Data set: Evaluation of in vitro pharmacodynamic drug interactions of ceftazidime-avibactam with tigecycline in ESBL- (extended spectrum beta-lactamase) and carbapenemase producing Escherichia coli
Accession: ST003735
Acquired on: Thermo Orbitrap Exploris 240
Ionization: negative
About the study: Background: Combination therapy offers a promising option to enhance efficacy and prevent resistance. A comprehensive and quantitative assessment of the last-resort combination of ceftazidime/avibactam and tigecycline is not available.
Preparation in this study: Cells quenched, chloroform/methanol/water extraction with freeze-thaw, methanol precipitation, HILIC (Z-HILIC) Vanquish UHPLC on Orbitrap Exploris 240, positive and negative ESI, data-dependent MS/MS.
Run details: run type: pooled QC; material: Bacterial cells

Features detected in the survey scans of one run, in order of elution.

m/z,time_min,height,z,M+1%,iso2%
129.0194,1.40,7.2e4,-,-,-
92.0255,1.41,7.3e5,-,-,-
65.9986,1.41,3.2e5,-,-,-
263.1288,1.41,2.9e5,-,-,-
117.0207,1.41,1.8e5,-,-,-
135.0677,1.41,1.0e5,-,-,-
342.9981,1.41,8.5e4,-,-,-
160.0517,1.41,8.2e4,-,-,-
420.9757,1.41,6.9e4,-,-,-
155.0018,1.42,2.2e6,-,-,-
715.0030,1.42,1.6e5,-,-,-
315.2542,1.42,1.1e5,-,-,-
86.0248,1.42,8.5e4,-,-,-
660.9565,1.42,8.4e4,-,-,-
367.3584,1.42,8.1e4,-,-,-
700.9876,1.43,4.1e5,-,-,-
292.2033,1.43,3.1e5,-,-,-
319.2314,1.43,2.2e5,-,-,-
169.1235,1.43,2.1e5,-,-,-
162.9825,1.43,1.4e5,-,-,-
353.1795,1.43,9.3e4,-,-,-
363.2214,1.43,8.8e4,-,-,-
118.9926,1.43,8.3e4,-,-,-
327.2541,1.43,7.1e4,-,-,-
209.0854,1.43,7.1e4,-,-,-
306.2189,1.44,1.6e5,-,-,-
659.4469,1.44,1.1e5,-,-,-
96.0091,1.44,8.6e4,-,-,-
369.3015,1.44,8.0e4,-,-,-
135.0201,1.44,7.9e4,-,-,-
201.1133,1.45,7.4e5,-,-,-
323.1685,1.45,3.0e5,-,-,-
337.1845,1.45,1.5e5,-,-,-
307.1588,1.45,1.3e5,-,-,-
111.0186,1.45,1.3e5,-,-,-
321.1742,1.45,1.3e5,-,-,-
513.3220,1.45,1.2e5,-,-,-
298.0247,1.45,1.1e5,-,-,-
291.2000,1.46,2.0e6,-,-,-
329.1526,1.46,1.7e6,1,16,30
220.1464,1.46,1.4e6,1,8,-
375.1792,1.46,6.3e5,1,24,-
431.2109,1.46,3.0e5,-,-,-
391.1533,1.46,2.2e5,-,-,-
389.1641,1.46,2.2e5,-,-,-
405.2036,1.46,1.3e5,-,-,-
192.1157,1.46,1.3e5,-,-,-
694.9873,1.46,8.2e4,-,-,-
688.9843,1.46,7.9e4,-,-,-
118.9270,1.46,7.9e4,-,-,-
73.2940,1.46,7.7e4,-,-,-
156.0052,1.46,7.6e4,-,-,-
61.0184,1.47,1.8e6,-,-,-
356.1719,1.47,5.5e5,-,-,-
467.1411,1.47,4.6e5,1,23,-
271.2279,1.47,4.0e5,1,30,-
499.2368,1.47,2.8e5,1,22,-
73.2946,1.47,2.4e5,-,-,-
609.3402,1.47,2.3e5,-,-,-
427.1853,1.47,1.6e5,-,-,-
245.1395,1.47,1.4e5,-,-,-
374.2090,1.47,1.3e5,-,-,-
283.1374,1.47,1.2e5,-,-,-
197.1548,1.47,9.4e4,-,-,-
659.9486,1.47,8.5e4,-,-,-
285.2433,1.47,8.3e4,-,-,-
283.1009,1.47,8.1e4,-,-,-
191.1079,1.48,4.3e5,-,-,-
269.2122,1.48,3.6e5,-,-,-
309.1531,1.48,3.1e5,-,-,-
713.4941,1.48,1.8e5,-,-,-
233.1548,1.48,1.7e5,-,-,-
603.3536,1.48,1.3e5,-,-,-
586.3744,1.48,1.1e5,-,-,-
430.2348,1.48,1.1e5,-,-,-
210.8610,1.48,9.6e4,-,-,-
237.1130,1.48,9.4e4,-,-,-
225.0801,1.48,9.2e4,-,-,-
309.1705,1.49,2.1e6,1,22,-
131.0364,1.49,9.3e5,-,-,-
199.1340,1.49,2.3e5,-,-,-
173.0469,1.49,1.7e5,-,-,-
339.1637,1.49,1.3e5,-,-,-
169.0521,1.49,1.3e5,-,-,-
211.0952,1.49,1.2e5,-,-,-
208.8641,1.49,1.0e5,-,-,-
178.0622,1.49,9.9e4,-,-,-
257.2123,1.49,8.9e4,-,-,-
116.9286,1.50,1.7e6,-,-,-
673.4622,1.50,5.4e5,1,38,-
170.0473,1.50,1.5e5,-,-,-
267.1965,1.50,1.1e5,-,-,-
281.1758,1.50,8.1e4,-,-,-
189.0902,1.50,7.7e4,-,-,-
101.0608,1.51,2.1e6,1,5,-
155.1078,1.51,3.4e5,-,-,-
295.1374,1.51,2.8e5,-,-,-
325.1479,1.51,1.4e5,-,-,-
121.0295,1.51,1.2e5,-,-,-
243.1965,1.52,5.3e5,-,-,-
79.9434,1.52,3.7e5,-,-,-
241.1809,1.52,1.7e5,-,-,-
267.0717,1.52,9.4e4,-,-,-
381.2320,1.52,8.9e4,-,-,-
92.0254,1.53,2.0e6,-,-,-
133.0520,1.53,1.5e6,-,-,-
90.0098,1.53,1.5e6,-,-,-
131.0364,1.53,1.5e6,-,-,-
91.0302,1.53,1.4e6,-,-,-
99.0200,1.53,1.3e6,-,-,-
109.0408,1.53,1.3e6,-,-,-
66.0098,1.53,1.2e6,-,-,-
108.0203,1.53,1.1e6,-,-,-
130.0411,1.53,1.1e6,-,-,-
124.0517,1.53,1.0e6,-,-,-
118.0411,1.53,9.9e5,-,-,-
120.0568,1.53,9.9e5,-,-,-
69.0094,1.53,9.7e5,-,-,-
157.0521,1.53,9.4e5,-,-,-
132.0568,1.53,9.3e5,1,7,-
68.0142,1.53,8.8e5,-,-,-
67.0302,1.53,8.6e5,-,-,-
121.0520,1.53,8.3e5,-,-,-
65.9985,1.53,8.1e5,-,-,-
163.0626,1.53,7.8e5,-,-,-
82.0411,1.53,7.8e5,-,-,-
147.0677,1.53,7.4e5,-,-,-
186.0786,1.53,7.3e5,1,11,-
172.0629,1.53,6.4e5,-,-,-
171.0678,1.53,6.3e5,-,-,-
159.0677,1.53,6.2e5,-,-,-
213.0894,1.53,5.4e5,-,-,-
116.0254,1.53,4.6e5,-,-,-
97.0407,1.53,4.0e5,-,-,-
134.0361,1.53,3.7e5,-,-,-
95.0251,1.53,3.6e5,-,-,-
136.0517,1.53,3.6e5,-,-,-
105.0459,1.53,3.5e5,-,-,-
123.0564,1.53,3.5e5,-,-,-
673.9640,1.53,3.5e5,-,-,-
79.0302,1.53,3.3e5,-,-,-
138.0673,1.53,3.1e5,-,-,-
110.0360,1.53,2.9e5,-,-,-
150.0673,1.53,2.8e5,-,-,-
89.0145,1.53,2.7e5,-,-,-
270.2076,1.53,2.6e5,-,-,-
117.0205,1.53,2.6e5,-,-,-
205.0731,1.53,2.5e5,-,-,-
184.0629,1.53,2.5e5,-,-,-
93.0094,1.53,2.5e5,-,-,-
120.0204,1.53,2.4e5,-,-,-
162.0786,1.53,2.3e5,-,-,-
158.0473,1.53,2.3e5,-,-,-
119.0364,1.53,2.2e5,-,-,-
149.0469,1.53,2.2e5,-,-,-
174.0785,1.53,2.1e5,-,-,-
160.0630,1.53,2.1e5,-,-,-
143.0363,1.53,2.1e5,-,-,-
75.0088,1.53,1.8e5,-,-,-
162.0673,1.53,1.7e5,-,-,-
137.0357,1.53,1.7e5,-,-,-
199.0738,1.53,1.7e5,-,-,-
177.0783,1.53,1.7e5,-,-,-
201.0894,1.53,1.7e5,-,-,-
134.0724,1.53,1.6e5,-,-,-
94.0411,1.53,1.4e5,-,-,-
188.0578,1.53,1.3e5,-,-,-
204.0891,1.53,1.3e5,-,-,-
161.0470,1.53,1.3e5,-,-,-
189.0783,1.53,1.3e5,-,-,-
269.0854,1.53,1.1e5,-,-,-
164.0466,1.53,1.1e5,-,-,-
345.1015,1.53,1.1e5,-,-,-
135.0201,1.53,1.0e5,-,-,-
122.0360,1.54,7.4e5,-,-,-
239.1289,1.54,6.8e5,1,15,-
104.0255,1.54,4.6e5,-,-,-
82.0298,1.54,3.6e5,-,-,-
198.0786,1.54,3.4e5,-,-,-
148.0517,1.54,3.1e5,-,-,-
225.0894,1.54,3.0e5,-,-,-
161.0834,1.54,2.6e5,-,-,-
96.0567,1.54,2.1e5,-,-,-
175.0625,1.54,2.1e5,-,-,-
147.0313,1.54,2.0e5,-,-,-
146.0724,1.54,1.8e5,-,-,-
85.9996,1.54,1.7e5,-,-,-
148.0629,1.54,1.7e5,-,-,-
108.0567,1.54,1.6e5,-,-,-
281.1428,1.54,1.5e5,-,-,-
188.0942,1.54,1.5e5,-,-,-
190.0734,1.54,1.5e5,-,-,-
155.0364,1.54,1.5e5,-,-,-
135.0313,1.54,1.4e5,-,-,-
86.0247,1.54,1.4e5,-,-,-
74.0248,1.54,1.3e5,-,-,-
81.0458,1.54,1.3e5,-,-,-
64.0067,1.54,1.2e5,-,-,-
85.0043,1.54,1.2e5,-,-,-
240.1003,1.54,1.2e5,-,-,-
226.0846,1.54,7.6e4,-,-,-
236.0962,1.55,1.7e6,1,11,-
787.5480,1.55,9.0e5,1,45,-
185.1183,1.55,7.2e5,-,-,-
249.1530,1.55,4.8e5,-,-,-
771.5171,1.55,4.7e5,1,47,-
686.9718,1.55,4.6e5,-,-,-
743.4862,1.55,2.7e5,1,72,-
195.1390,1.55,2.4e5,-,-,-
699.4781,1.55,1.9e5,-,-,-
281.1218,1.55,1.6e5,-,-,-
141.0922,1.55,1.5e5,-,-,-
235.0974,1.55,1.3e5,-,-,-
311.1323,1.55,1.0e5,-,-,-
801.5645,1.55,9.8e4,-,-,-
61.9950,1.55,8.1e4,-,-,-
680.9720,1.55,7.6e4,-,-,-
759.5168,1.56,2.1e6,1,45,-
79.9438,1.56,1.8e6,-,-,-
83.0584,1.56,1.6e6,-,-,-
255.1238,1.56,1.6e6,1,13,-
722.5063,1.56,1.1e6,1,34,-
705.4703,1.56,1.1e6,1,47,-
707.4865,1.56,8.4e5,1,40,-
731.4857,1.56,8.2e5,1,44,-
341.1793,1.56,7.5e5,-,-,-
687.9796,1.56,5.2e5,-,-,-
80.0553,1.56,4.9e5,-,-,-
355.1951,1.56,4.3e5,-,-,-
85.9490,1.56,4.0e5,-,-,-
277.1444,1.56,3.7e5,-,-,-
229.1809,1.56,2.9e5,-,-,-
279.1600,1.56,2.8e5,-,-,-
291.1637,1.56,2.5e5,-,-,-
295.1549,1.56,2.4e5,-,-,-
81.5011,1.56,2.3e5,-,-,-
713.9950,1.56,1.9e5,-,-,-
349.1326,1.56,1.4e5,-,-,-
305.1793,1.56,1.2e5,-,-,-
114.9363,1.57,1.6e6,-,-,-
200.9994,1.57,1.2e6,-,-,-
665.4395,1.57,1.1e6,1,26,-
327.1636,1.57,9.1e5,-,-,-
763.5121,1.57,8.6e5,1,54,-
845.6566,1.57,8.1e5,1,71,-
789.5277,1.57,6.6e5,1,38,-
215.1652,1.57,4.2e5,-,-,-
321.2106,1.57,2.7e5,-,-,-
241.0540,1.57,2.6e5,-,-,-
205.1598,1.57,2.4e5,-,-,-
679.4553,1.57,2.4e5,-,-,-
289.0904,1.57,1.7e5,-,-,-
299.1611,1.57,1.5e5,-,-,-
98.0248,1.57,1.4e5,-,-,-
235.1373,1.57,1.2e5,-,-,-
271.1186,1.57,1.1e5,-,-,-
193.0871,1.57,9.7e4,-,-,-
269.1394,1.58,2.2e6,1,12,-
116.9345,1.58,2.2e6,-,-,-
130.9312,1.58,1.4e6,-,-,-
206.9598,1.58,9.9e5,-,-,-
101.0244,1.58,8.2e5,-,-,-
735.4812,1.58,6.5e5,-,-,-
307.1949,1.58,6.3e5,-,-,-
273.1343,1.58,4.8e5,-,-,-
241.1446,1.58,3.7e5,-,-,-
285.1341,1.58,3.4e5,-,-,-
211.1340,1.58,3.0e5,-,-,-
671.4651,1.58,2.6e5,-,-,-
499.2374,1.58,2.5e5,-,-,-
239.9700,1.58,1.6e5,-,-,-
241.9683,1.58,1.2e5,-,-,-
181.0177,1.59,2.3e6,-,-,-
200.0929,1.59,2.0e6,-,-,-
510.2917,1.59,2.0e6,-,-,-
207.0122,1.59,1.9e6,-,-,-
149.9448,1.59,1.7e6,-,-,-
203.8689,1.59,1.7e6,-,-,-
205.8671,1.59,1.7e6,-,-,-
728.5227,1.59,1.7e6,1,36,-
159.1027,1.59,1.6e6,-,-,-
371.1171,1.59,1.5e6,-,-,-
227.1289,1.59,1.5e6,-,-,-
377.1640,1.59,1.4e6,-,-,-
163.0401,1.59,1.3e6,-,-,-
459.2057,1.59,1.3e6,-,-,-
495.2727,1.59,1.2e6,-,-,-
85.0295,1.59,1.2e6,-,-,-
169.0871,1.59,1.2e6,-,-,-
183.1027,1.59,1.2e6,-,-,-
103.9567,1.59,1.2e6,-,-,-
163.0765,1.59,1.1e6,-,-,-
634.4448,1.59,1.1e6,1,29,-
125.9003,1.59,9.9e5,-,-,-
730.5389,1.59,9.6e5,1,52,-
76.4999,1.59,8.9e5,-,-,-
266.0743,1.59,8.9e5,-,-,-
434.7600,1.59,8.7e5,2,41,-
420.7446,1.59,8.6e5,2,29,-
700.4870,1.59,7.5e5,1,59,-
201.1497,1.59,7.4e5,-,-,-
125.8991,1.59,7.3e5,-,-,-
674.4763,1.59,7.3e5,1,36,-
155.0714,1.59,7.0e5,-,-,-
409.2365,1.59,6.9e5,-,-,-
321.1376,1.59,6.8e5,-,-,-
156.1031,1.59,6.8e5,-,-,-
259.1087,1.59,6.6e5,-,-,-
199.0976,1.59,6.5e5,-,-,-
676.4917,1.59,6.2e5,1,35,-
257.1394,1.59,6.2e5,-,-,-
217.1445,1.59,5.6e5,-,-,-
215.1288,1.59,5.4e5,-,-,-
277.1227,1.59,5.3e5,-,-,-
229.1445,1.59,5.3e5,-,-,-
325.1656,1.59,5.1e5,-,-,-
127.8974,1.59,5.0e5,-,-,-
205.0870,1.59,4.9e5,-,-,-
201.1133,1.59,4.8e5,-,-,-
105.9549,1.59,4.8e5,-,-,-
251.0593,1.59,4.8e5,-,-,-
187.0976,1.59,4.7e5,-,-,-
357.0215,1.59,4.7e5,-,-,-
197.0818,1.59,4.6e5,-,-,-
379.2163,1.59,4.5e5,-,-,-
213.1132,1.59,4.3e5,-,-,-
143.0714,1.59,4.2e5,-,-,-
185.0819,1.59,4.1e5,-,-,-
199.0071,1.59,4.0e5,-,-,-
449.2311,1.59,3.8e5,-,-,-
523.3039,1.59,3.8e5,-,-,-
275.1400,1.59,3.7e5,-,-,-
842.4943,1.59,3.7e5,-,-,-
231.1602,1.59,3.7e5,-,-,-
243.1238,1.59,3.6e5,-,-,-
227.0926,1.59,3.5e5,-,-,-
181.0871,1.59,3.2e5,-,-,-
225.1496,1.59,3.1e5,-,-,-
704.4872,1.59,3.0e5,-,-,-
267.0907,1.59,3.0e5,-,-,-
213.1497,1.59,2.9e5,-,-,-
199.9527,1.59,2.8e5,-,-,-
79.6145,1.59,2.8e5,-,-,-
870.5252,1.59,2.6e5,-,-,-
71.0139,1.59,2.6e5,-,-,-
648.4606,1.59,2.6e5,-,-,-
229.1082,1.59,2.4e5,-,-,-
127.0765,1.59,2.4e5,-,-,-
259.1913,1.59,2.4e5,-,-,-
632.4290,1.59,2.4e5,-,-,-
427.7522,1.59,2.4e5,-,-,-
353.1972,1.59,2.3e5,-,-,-
243.1602,1.59,2.2e5,-,-,-
245.1393,1.59,2.2e5,-,-,-
183.1391,1.59,2.2e5,-,-,-
259.1187,1.59,2.2e5,-,-,-
271.1550,1.59,2.1e5,-,-,-
712.4908,1.59,1.9e5,-,-,-
241.0304,1.59,1.8e5,-,-,-
275.1500,1.59,1.8e5,-,-,-
171.9579,1.59,1.8e5,-,-,-
225.1134,1.59,1.7e5,-,-,-
197.1184,1.59,1.7e5,-,-,-
297.1707,1.59,1.7e5,-,-,-
845.5128,1.59,1.7e5,-,-,-
329.2333,1.59,1.6e5,-,-,-
287.2227,1.59,1.6e5,-,-,-
740.5229,1.59,1.6e5,-,-,-
730.5022,1.59,1.6e5,-,-,-
658.4419,1.59,1.5e5,-,-,-
732.5179,1.59,1.5e5,-,-,-
99.0088,1.59,1.1e5,-,-,-
316.7265,1.60,2.1e6,-,-,-
236.8792,1.60,1.9e6,-,-,-
238.8774,1.60,1.9e6,-,-,-
303.7653,1.60,1.8e6,-,-,-
405.6598,1.60,1.5e6,-,-,-
157.0871,1.60,1.1e6,-,-,-
216.8303,1.60,1.1e6,-,-,-
228.1605,1.60,1.1e6,-,-,-
169.0983,1.60,1.1e6,-,-,-
301.7673,1.60,1.0e6,-,-,-
305.7633,1.60,1.0e6,-,-,-
269.8894,1.60,9.0e5,-,-,-
325.1194,1.60,7.0e5,-,-,-
194.9738,1.60,6.7e5,-,-,-
271.8876,1.60,6.3e5,-,-,-
247.8430,1.60,6.3e5,-,-,-
245.8450,1.60,6.0e5,-,-,-
199.1089,1.60,5.9e5,-,-,-
421.7528,1.60,5.2e5,-,-,-
180.9568,1.60,4.5e5,-,-,-
240.8756,1.60,4.0e5,-,-,-
214.1449,1.60,2.6e5,-,-,-
249.8405,1.60,2.6e5,-,-,-
196.9720,1.60,2.6e5,-,-,-
182.9549,1.60,2.0e5,-,-,-
218.8281,1.60,2.0e5,-,-,-
149.0609,1.60,1.7e5,-,-,-
292.8720,1.60,1.4e5,-,-,-
